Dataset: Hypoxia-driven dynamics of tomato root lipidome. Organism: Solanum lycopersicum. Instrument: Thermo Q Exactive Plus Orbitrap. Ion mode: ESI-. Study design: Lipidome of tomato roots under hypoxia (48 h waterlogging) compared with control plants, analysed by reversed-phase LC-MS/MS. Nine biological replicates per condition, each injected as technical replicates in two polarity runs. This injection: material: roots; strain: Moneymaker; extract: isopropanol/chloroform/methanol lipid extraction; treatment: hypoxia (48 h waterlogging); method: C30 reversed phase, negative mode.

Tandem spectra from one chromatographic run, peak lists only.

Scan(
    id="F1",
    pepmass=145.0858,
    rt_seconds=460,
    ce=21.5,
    m_z=[71.059,83.049,99.924,100.932,101.059,101.932,115.919,116.919,116.927,132.922,145.085],
    i=[1,2,6,36,2,4,100,11,4,1,2]
)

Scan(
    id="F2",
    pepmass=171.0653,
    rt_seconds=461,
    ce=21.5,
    m_z=[59.012,70.905,95.888,109.064,115.920,127.075,127.112,128.079,171.065],
    i=[7,38,7,12,8,100,18,8,50]
)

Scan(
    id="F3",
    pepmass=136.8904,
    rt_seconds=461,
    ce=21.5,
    m_z=[73.925,93.033,94.028,112.141,136.891],
    i=[1,12,2,1,100]
)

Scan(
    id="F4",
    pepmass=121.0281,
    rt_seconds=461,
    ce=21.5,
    m_z=[67.859,70.535,70.539,85.671,91.162,94.028,121.028],
    i=[2,4,11,2,2,4,100]
)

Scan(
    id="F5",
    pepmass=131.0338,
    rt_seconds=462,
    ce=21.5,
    m_z=[57.053,71.059,71.063,85.064,87.044,98.938,99.924,111.118,113.023,113.925,131.034],
    i=[4,7,12,14,31,4,31,3,6,100,19]
)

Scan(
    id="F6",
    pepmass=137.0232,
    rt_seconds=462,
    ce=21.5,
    m_z=[71.955,88.111,93.033,121.850,137.023],
    i=[13,12,95,14,100]
)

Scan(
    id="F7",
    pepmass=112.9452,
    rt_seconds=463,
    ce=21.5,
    m_z=[68.994,70.669],
    i=[100,1]
)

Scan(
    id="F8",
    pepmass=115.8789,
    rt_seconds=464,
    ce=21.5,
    m_z=[99.924,115.881],
    i=[100,5]
)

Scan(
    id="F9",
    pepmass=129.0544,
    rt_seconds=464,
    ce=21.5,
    m_z=[55.023,84.983,85.028,99.924,101.023,104.052,129.054],
    i=[26,41,100,87,46,25,59]
)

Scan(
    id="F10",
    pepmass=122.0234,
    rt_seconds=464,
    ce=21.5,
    m_z=[71.096,94.028,108.068,122.023],
    i=[34,28,7,100]
)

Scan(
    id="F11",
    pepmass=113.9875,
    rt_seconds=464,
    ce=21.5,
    m_z=[59.951,68.994,69.998,97.930,113.988],
    i=[3,100,93,45,20]
)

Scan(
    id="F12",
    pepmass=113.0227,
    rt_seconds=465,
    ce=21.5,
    m_z=[68.994],
    i=[100]
)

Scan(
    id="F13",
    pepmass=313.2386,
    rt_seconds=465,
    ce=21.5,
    m_z=[75.007,115.919,142.058,144.922,163.839,220.903,229.241,255.232,313.240],
    i=[100,7,6,7,17,7,6,18,50]
)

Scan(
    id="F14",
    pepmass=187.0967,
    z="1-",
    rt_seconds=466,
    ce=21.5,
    m_z=[59.012,70.035,85.025,98.938,99.924,113.925,115.919,116.927,125.096,126.099,142.897,143.898,158.892,159.893,169.087,187.097],
    i=[1,12,1,2,3,3,2,1,49,2,5,6,6,7,2,100]
)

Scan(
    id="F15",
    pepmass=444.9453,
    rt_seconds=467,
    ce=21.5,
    m_z=[141.126,189.958,200.852,270.303,273.082,325.728,333.351],
    i=[86,82,93,77,84,81,100]
)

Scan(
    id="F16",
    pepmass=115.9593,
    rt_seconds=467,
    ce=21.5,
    m_z=[99.924,115.961],
    i=[100,6]
)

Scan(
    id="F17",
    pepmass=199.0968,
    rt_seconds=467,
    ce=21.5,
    m_z=[96.925,99.924,110.941,111.080,137.096,154.894,155.106,155.892,156.894,166.890,182.859,199.097],
    i=[30,66,40,16,29,21,75,17,57,33,21,100]
)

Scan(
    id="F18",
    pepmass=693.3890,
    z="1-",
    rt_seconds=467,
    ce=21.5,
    m_z=[50.037,53.993,77.041,77.045,224.761,249.994,263.144,274.335,562.311,665.817,693.388],
    i=[2,2,3,7,3,3,3,3,3,3,100]
)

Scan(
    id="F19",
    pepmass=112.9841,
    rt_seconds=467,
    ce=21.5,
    m_z=[68.994,112.984],
    i=[100,10]
)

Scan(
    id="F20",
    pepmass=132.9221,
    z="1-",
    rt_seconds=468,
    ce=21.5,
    m_z=[100.932,115.919,116.919,132.922],
    i=[8,100,4,18]
)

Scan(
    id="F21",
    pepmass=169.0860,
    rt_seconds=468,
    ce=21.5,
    m_z=[52.040,69.033,71.049,97.064,123.080,125.059,125.096,134.893,141.091,169.086],
    i=[3,4,10,7,3,7,100,4,3,45]
)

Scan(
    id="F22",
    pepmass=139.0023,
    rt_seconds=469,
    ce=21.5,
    m_z=[62.993,111.007,139.003],
    i=[20,96,100]
)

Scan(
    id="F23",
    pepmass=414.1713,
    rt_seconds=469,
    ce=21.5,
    m_z=[99.924,115.919,144.923,369.173],
    i=[73,48,36,100]
)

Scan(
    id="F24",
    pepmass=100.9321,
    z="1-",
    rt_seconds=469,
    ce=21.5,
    m_z=[83.929,100.932],
    i=[1,100]
)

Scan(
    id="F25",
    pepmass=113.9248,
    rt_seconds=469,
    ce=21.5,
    m_z=[54.957,59.049,68.994,69.998,97.930,104.144,113.925],
    i=[1,1,23,23,11,1,100]
)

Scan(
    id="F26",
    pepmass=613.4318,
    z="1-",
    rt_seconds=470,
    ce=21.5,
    m_z=[59.075,97.064,125.096,255.232,341.956,375.203,471.334,499.363,515.709,613.437],
    i=[12,42,90,52,15,48,31,66,18,100]
)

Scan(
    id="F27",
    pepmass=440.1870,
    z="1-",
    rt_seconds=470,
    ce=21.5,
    m_z=[99.924,100.932,115.919,144.922,395.190],
    i=[48,12,25,43,100]
)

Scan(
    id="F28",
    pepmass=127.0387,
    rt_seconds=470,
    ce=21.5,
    m_z=[56.403,71.203,71.208,71.211,81.560,83.049,83.413,106.660,119.190,127.039],
    i=[20,27,72,56,21,100,21,20,21,27]
)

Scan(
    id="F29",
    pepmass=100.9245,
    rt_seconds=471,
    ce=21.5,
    m_z=[99.924,100.895,100.902,100.925,100.932,100.965],
    i=[34,1,1,36,100,1]
)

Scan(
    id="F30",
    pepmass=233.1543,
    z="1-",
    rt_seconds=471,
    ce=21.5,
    m_z=[83.049,97.064,159.066,188.943,233.154],
    i=[1,1,1,1,100]
)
